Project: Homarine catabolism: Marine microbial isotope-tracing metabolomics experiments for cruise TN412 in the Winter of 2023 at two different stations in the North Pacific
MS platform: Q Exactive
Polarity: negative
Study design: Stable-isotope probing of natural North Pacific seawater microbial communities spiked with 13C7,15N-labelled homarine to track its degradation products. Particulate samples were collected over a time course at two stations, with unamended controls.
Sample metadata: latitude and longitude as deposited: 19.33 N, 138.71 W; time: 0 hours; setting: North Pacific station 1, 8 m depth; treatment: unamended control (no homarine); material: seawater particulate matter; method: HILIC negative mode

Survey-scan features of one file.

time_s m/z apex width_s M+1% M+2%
1342 90.009 3.6e4 11 - -
1343 107.035 2.0e5 5 - -
1343 148.051 8.8e4 8 - -
1343 145.051 6.4e4 9 - -
1343 110.035 5.5e4 7 - -
1343 118.040 4.4e4 9 - -
1343 114.019 3.3e4 9 - -
1343 111.019 2.4e4 9 - -
1344 61.017 9.6e4 13 - -
1344 228.940 4.1e4 8 - -
1345 276.901 3.4e4 13 - -
1346 137.035 2.7e4 6 - -
1347 156.939 2.3e4 11 - -
1348 99.044 2.4e4 13 - -
1349 226.902 3.1e4 9 - -
1349 87.019 3.0e4 8 - -
1350 61.027 6.8e4 19 - -
1352 214.082 1.2e5 14 - -
1353 212.017 4.4e4 28 - -
1354 215.082 2.2e4 7 - -
1355 61.027 5.8e4 6 - -
1355 107.043 4.0e4 5 - -
1355 94.029 3.3e4 7 - -
1357 61.008 5.0e4 17 - -
1357 140.965 4.3e4 9 - -
1357 114.934 2.7e4 9 - -
1358 61.017 1.0e5 8 - -
1358 134.035 5.6e4 11 - -
1358 80.916 4.7e4 43 - -
1358 90.009 3.5e4 9 - -
1358 159.067 3.1e4 8 - -
1358 170.028 2.7e4 8 - -
1358 165.040 2.1e4 9 - -
1360 105.045 5.4e4 10 - -
1360 212.877 3.7e4 45 - -
1360 120.988 2.8e4 14 - -
1360 157.051 2.5e4 8 - -
1361 87.019 3.8e4 12 - -
1361 234.933 3.2e4 7 - -
1362 61.004 5.6e4 12 - -
1362 110.035 3.2e4 9 - -
1362 178.975 2.6e4 9 - -
1363 78.918 3.3e4 13 - -
1364 93.000 2.7e4 15 - -
1367 262.908 3.4e4 13 - -
1367 136.948 3.0e4 9 - -
1368 212.975 4.4e4 38 - -
1368 226.902 2.9e4 24 - -
1368 156.939 2.8e4 6 - -
1369 136.051 1.4e5 5 - -
1369 122.035 1.3e5 4 - -
1369 134.035 1.1e5 6 - -
1369 82.029 1.1e5 6 - -
1369 148.051 1.1e5 4 - -
1369 105.045 9.5e4 5 - -
1369 107.024 9.0e4 8 - -
1369 90.009 8.6e4 9 - -
1369 123.055 8.6e4 3 - -
1369 118.040 7.9e4 7 - -
1369 125.034 4.3e4 9 - -
1369 94.029 3.2e4 12 - -
1370 200.911 3.9e4 8 - -
1370 118.941 5.5e4 19 - -
1371 61.003 8.0e4 10 - -
1371 151.039 4.3e4 40 - -
1371 237.124 3.8e4 68 - -
1372 148.112 4.2e4 67 - -
1372 61.004 3.9e4 7 - -
1373 156.908 1.0e5 26 - -
1373 61.036 8.9e4 10 - -
1373 160.909 4.4e4 18 - -
1375 115.003 2.9e4 16 - -
1376 61.017 1.0e5 9 - -
1378 158.908 4.5e4 12 - -
1379 61.027 6.9e4 5 - -
1379 139.937 3.3e4 16 - -
1380 87.019 3.2e4 9 - -
1381 232.962 6.7e4 57 - -
1381 117.928 3.5e4 12 - -
1381 199.170 3.4e4 20 - -
1382 165.040 2.8e4 8 - -
1383 82.960 3.1e4 11 - -
1384 232.949 8.2e4 55 - -
1384 228.940 7.7e4 41 - -
1384 80.916 3.5e4 12 - -
1385 122.035 1.1e5 9 - -
1385 96.996 5.4e4 73 - -
1385 228.070 4.5e4 81 - -
1385 314.911 3.6e4 14 - -
1385 211.277 3.2e4 8 - -
1385 144.975 3.1e4 20 - -
1386 190.943 8.5e4 52 - -
1386 128.034 5.0e4 8 - -
1386 76.981 4.3e4 28 - -
1386 238.892 3.4e4 8 - -
1387 61.027 8.5e4 13 - -
1387 99.044 2.6e4 13 - -
1388 147.067 5.1e4 9 - -
1388 226.904 2.6e4 13 - -
1388 100.039 2.1e4 14 - -
1388 168.960 2.1e5 54 - -
1388 148.961 3.6e4 25 - -
1388 140.965 3.5e4 27 - -
1388 192.976 3.3e4 12 - -
1389 61.017 6.4e4 8 - -
1389 212.975 4.9e4 45 - -
1389 78.918 2.9e4 8 - -
1390 262.908 4.5e4 16 - -
1390 212.018 3.6e4 19 - -
1390 111.936 2.8e4 9 - -
1391 152.983 7.4e4 45 - -
1391 61.036 6.6e4 12 - -
1391 157.011 4.6e4 18 - -
1391 61.008 3.7e4 17 - -
1391 211.277 3.3e4 5 - -
1391 272.942 3.0e4 9 - -
1391 99.925 2.8e4 10 - -
1391 174.965 2.7e4 14 - -
1392 122.035 1.7e5 8 - -
1392 148.051 1.3e5 15 - -
1392 178.975 4.1e4 29 - -
1392 136.961 3.8e4 17 - -
1392 161.046 3.0e4 14 - -
1393 164.939 2.6e4 9 - -
1393 366.876 2.5e4 13 - -
1395 135.055 2.5e4 5 - -
1397 74.993 1.1e5 80 - -
1397 268.933 6.5e4 56 - -
1397 61.017 6.3e4 8 - -
1397 80.916 3.8e4 11 - -
1398 208.953 4.2e4 42 - -
1398 156.948 3.5e4 39 - -
1399 194.964 1.8e5 73 - -
1399 160.909 2.6e4 8 - -
1399 177.942 2.4e4 8 - -
1400 61.004 4.4e4 9 - -
1400 136.961 3.4e4 9 - -
1401 212.963 2.4e4 7 - -
1402 314.911 3.5e4 8 - -
1403 211.277 3.7e4 8 - -
1403 172.062 2.8e4 6 - -
1404 61.027 6.2e4 6 - -
1404 254.932 8.5e4 17 - -
1405 96.969 1.6e5 231 - -
1405 103.039 3.5e4 9 - -
1405 226.902 3.5e4 14 - -
1405 157.086 2.8e4 6 - -
1406 156.942 1.6e5 198 - -
1407 110.043 8.1e4 9 - -
1407 300.905 6.5e4 18 - -
1407 262.907 3.9e4 5 - -
1407 98.966 3.6e4 14 - -
1408 252.956 4.2e4 6 - -
1409 254.944 9.3e4 61 - -
1409 157.011 4.7e4 15 - -
1410 76.981 4.3e4 7 - -
1411 169.098 5.2e4 56 - -
1412 61.115 2.1e5 7 - -
1412 90.009 1.5e5 5 - -
1412 228.932 9.1e4 9 - -
1412 166.957 6.4e4 26 - -
1412 144.975 4.5e4 8 - -
1412 148.112 4.1e4 20 - -
1412 212.877 3.7e4 5 - -
1413 96.027 2.8e4 7 - -
1414 107.037 4.9e4 6 - -
1416 214.081 1.8e5 28 - -
1416 61.017 1.2e5 9 - -
1417 76.987 1.8e5 9 - -
1417 101.034 8.3e4 9 - -
1417 172.051 8.3e4 12 - -
1417 158.046 5.8e4 14 - -
1417 146.024 5.0e4 10 - -
1417 185.083 3.7e4 6 - -
1417 215.069 3.5e4 6 - -
1417 112.998 3.5e4 7 - -
1417 117.928 3.4e4 30 - -
1418 262.908 4.8e4 8 - -
1418 199.170 4.0e4 12 - -
1418 178.975 3.3e4 9 - -
1419 102.055 6.4e4 24 - -
1420 61.027 8.3e4 21 - -
1420 146.054 5.1e4 14 - -
1420 137.071 4.8e4 8 - -
1420 283.630 4.6e4 24 - -
1420 180.958 4.6e4 62 - -
1421 116.024 2.2e5 8 - -
1421 80.916 1.4e5 6 - -
1421 151.062 1.3e5 11 - -
1421 88.003 9.0e4 10 - -
1421 164.082 8.4e4 10 - -
1421 61.004 7.2e4 36 - -
1421 142.040 7.1e4 16 - -
1421 95.060 6.7e4 10 - -
1421 185.046 6.7e4 9 - -
1421 244.084 6.6e4 19 - -
1421 162.078 5.0e4 8 - -
1421 113.023 4.5e4 9 - -
1422 173.046 2.0e5 11 - -
1422 176.046 1.9e5 6 - -
1422 190.073 1.6e5 6 - -
1422 146.071 1.6e5 5 - -
1422 96.056 1.5e5 6 - -
1422 117.019 1.3e5 5 - -
1422 204.089 9.7e4 8 - -
1422 112.014 8.5e4 6 - -
1422 135.067 8.3e4 16 - -
1422 209.068 8.1e4 6 - -
1422 147.055 7.6e4 5 - -
1422 161.082 7.5e4 6 - -
1422 218.068 7.5e4 12 - -
1422 221.068 7.4e4 10 - -
1422 165.030 6.8e4 4 - -
1422 206.057 4.9e4 7 - -
1422 215.057 4.5e4 9 - -
1423 135.055 2.4e5 6 - -
1423 112.039 2.4e5 5 - -
1423 177.077 2.4e5 6 - -
1423 171.067 2.3e5 10 - -
1423 149.035 2.2e5 6 - -
1423 115.014 2.2e5 5 - -
1423 151.050 2.2e5 8 - -
1423 168.041 2.2e5 5 - -
1423 202.073 2.2e5 6 - -
1423 153.030 2.1e5 6 - -
1423 182.057 2.1e5 5 - -
1423 129.030 2.0e5 6 - -
1423 205.073 1.9e5 5 - -
1423 101.034 1.9e5 6 - -
1423 79.029 1.9e5 6 - -
1423 112.003 1.9e5 5 - -
1423 89.013 1.8e5 7 - -
1423 155.045 1.8e5 6 - -
1423 100.039 1.8e5 10 - -
1423 174.067 1.8e5 6 - -
1423 85.040 1.7e5 6 - -
1423 177.041 1.7e5 6 - -
1423 127.014 1.6e5 5 - -
1423 144.056 1.6e5 10 - -
1423 173.083 1.6e5 6 - -
1423 167.046 1.6e5 6 - -
1423 108.056 1.5e5 9 - -
1423 132.019 1.5e5 7 - -
1423 96.019 1.4e5 5 - -
1423 190.062 1.4e5 6 - -
1423 180.041 1.4e5 5 - -
1423 143.045 1.4e5 9 - -
1423 156.041 1.4e5 5 - -
1423 134.071 1.4e5 10 - -
1423 186.078 1.4e5 6 - -
1423 165.041 1.3e5 11 - -
1423 141.066 1.3e5 3 - -
1423 203.057 1.3e5 6 - -
1423 139.014 1.3e5 7 - -
1423 126.019 1.3e5 6 - -
1423 116.034 1.3e5 6 - -
1423 159.030 1.3e5 5 - -
1423 162.030 1.3e5 7 - -
1423 180.077 1.3e5 6 - -
1423 158.035 1.2e5 6 - -
1423 232.084 1.2e5 11 - -
1423 172.062 1.2e5 9 - -
1423 94.040 1.1e5 6 - -
1423 194.057 1.1e5 12 - -
1423 199.062 1.1e5 10 - -
1423 115.050 1.1e5 9 - -
1423 216.089 1.1e5 12 - -
1423 147.030 1.1e5 10 - -
1423 181.073 1.1e5 10 - -
1423 124.014 1.1e5 6 - -
1423 119.035 1.1e5 5 - -
1423 201.078 1.1e5 11 - -
1423 123.030 1.0e5 7 - -
1423 170.056 1.0e5 8 - -
1423 160.062 1.0e5 7 - -
1423 219.088 9.9e4 6 - -
1423 230.068 9.7e4 6 - -
1423 165.077 9.7e4 11 - -
1423 93.045 9.6e4 6 - -
1423 117.045 9.3e4 6 - -
1423 195.052 9.3e4 6 - -
1423 154.025 9.1e4 6 - -
1423 228.089 9.1e4 16 - -
1423 220.084 9.0e4 11 - -
1423 192.077 8.6e4 7 - -
1423 206.068 8.6e4 8 - -
1423 189.041 8.5e4 15 - -
1423 115.029 8.4e4 6 - -
1423 207.052 7.4e4 9 - -
1423 235.084 7.4e4 8 - -
1423 207.088 7.2e4 13 - -
1423 84.044 7.0e4 12 - -
1423 139.062 7.0e4 13 - -
1423 200.057 6.9e4 15 - -
1423 166.025 6.8e4 14 - -
1423 176.057 6.6e4 15 - -
1423 191.093 6.1e4 8 - -
1423 103.029 5.6e4 10 - -
1423 156.056 5.3e4 13 - -
1423 234.100 5.3e4 6 - -
1423 153.041 4.8e4 5 - -
1423 203.093 4.8e4 8 - -
1423 80.024 4.7e4 8 - -
1423 88.039 4.6e4 8 - -
1423 201.042 4.3e4 11 - -
1423 226.074 4.3e4 4 - -
1423 165.066 4.2e4 6 - -
1423 169.061 3.6e4 6 - -
1424 144.975 2.2e5 7 - -
1424 166.957 2.2e5 7 - -
1424 102.019 2.1e5 7 - -
1424 104.024 1.8e5 13 - -
1424 188.057 1.5e5 8 - -
1424 128.034 1.2e5 6 - -
1424 112.051 1.0e5 14 - -
1424 153.066 7.8e4 17 - -
1424 142.025 6.4e4 6 - -
1424 143.035 6.0e4 10 - -
1425 254.932 5.0e4 6 - -
1425 76.981 4.2e4 15 - -
1426 116.927 1.5e5 33 - -
1426 190.942 5.6e4 6 - -
1427 212.877 4.5e4 8 - -
1429 61.036 7.4e4 29 - -
1429 109.941 3.9e4 19 - -
1430 101.023 2.1e5 76 - -
1430 234.957 7.1e4 58 - -
1430 260.937 5.5e4 13 - -
1430 78.958 4.8e4 19 - -
1430 115.003 3.8e4 10 - -
1431 234.945 4.1e4 8 - -
1431 141.066 3.4e4 6 - -
1434 61.008 4.1e4 8 - -
1434 207.088 3.3e4 11 - -
1434 128.046 3.0e4 5 - -
1434 122.043 2.7e4 12 - -
1434 119.035 4.6e4 11 - -
1434 344.920 4.2e4 9 - -
1435 61.004 5.9e4 7 - -
1435 165.030 3.3e4 7 - -
1435 198.078 2.8e4 14 - -
1436 142.061 5.2e4 7 - -
1436 366.901 4.6e4 11 - -
1436 472.840 4.1e4 6 - -
1437 99.044 3.6e4 5 - -
1437 226.902 3.5e4 11 - -
1437 292.909 3.1e4 7 - -
1437 203.094 3.1e4 5 - -
1438 192.077 4.9e4 23 - -
1438 256.236 3.6e4 6 - -
1438 246.930 3.5e4 7 - -
1438 191.093 2.9e4 8 - -
1439 500.816 5.4e4 16 - -
1439 240.950 3.9e4 25 - -
1439 195.052 3.3e4 7 - -
1440 194.057 6.3e4 12 - -
1440 119.060 3.1e4 7 - -
1441 230.068 3.9e4 10 - -
1442 148.112 4.5e4 25 - -
1442 124.022 2.5e4 10 - -
1443 394.851 9.7e4 17 - -
1443 311.892 8.2e4 6 - -
1443 108.044 5.1e4 10 - -
1443 166.025 4.2e4 6 - -
1443 398.873 3.8e4 11 - -
1443 383.872 3.3e4 8 - -
1444 157.011 7.8e4 8 - -
1444 434.844 7.3e4 14 - -
1444 68.024 5.9e4 4 - -
1444 93.019 5.7e4 9 - -
1444 343.892 4.8e4 11 - -
1444 227.057 3.9e4 13 - -
1445 478.858 6.6e4 19 - -
1445 199.170 6.0e4 29 - -
1445 169.098 5.0e4 8 - -
1445 99.008 4.6e4 16 - -
1445 102.055 4.6e4 12 - -
1445 211.277 4.5e4 15 - -
1446 112.014 7.0e4 14 - -
1446 376.878 6.5e4 9 - -
1446 93.020 6.0e4 9 - -
1446 396.875 5.4e4 13 - -
1446 82.960 4.5e4 17 - -
1447 127.014 1.1e5 18 - -
1447 112.998 8.7e4 19 - -
1447 462.848 5.5e4 8 - -
1447 136.014 5.4e4 25 - -
1447 189.041 5.2e4 19 - -
1447 228.089 3.7e4 6 - -
1447 356.884 5.3e4 5 - -
1447 165.077 4.7e4 12 - -
1448 399.870 1.2e5 9 - -
1448 333.899 9.6e4 17 - -
1448 344.878 9.2e4 18 - -
1448 346.889 7.7e4 10 - -
1448 61.036 5.9e4 9 - -
1448 133.059 5.1e4 8 - -
1448 154.025 4.8e4 26 - -
1448 432.857 4.1e4 9 - -
1449 366.885 1.0e5 6 - -
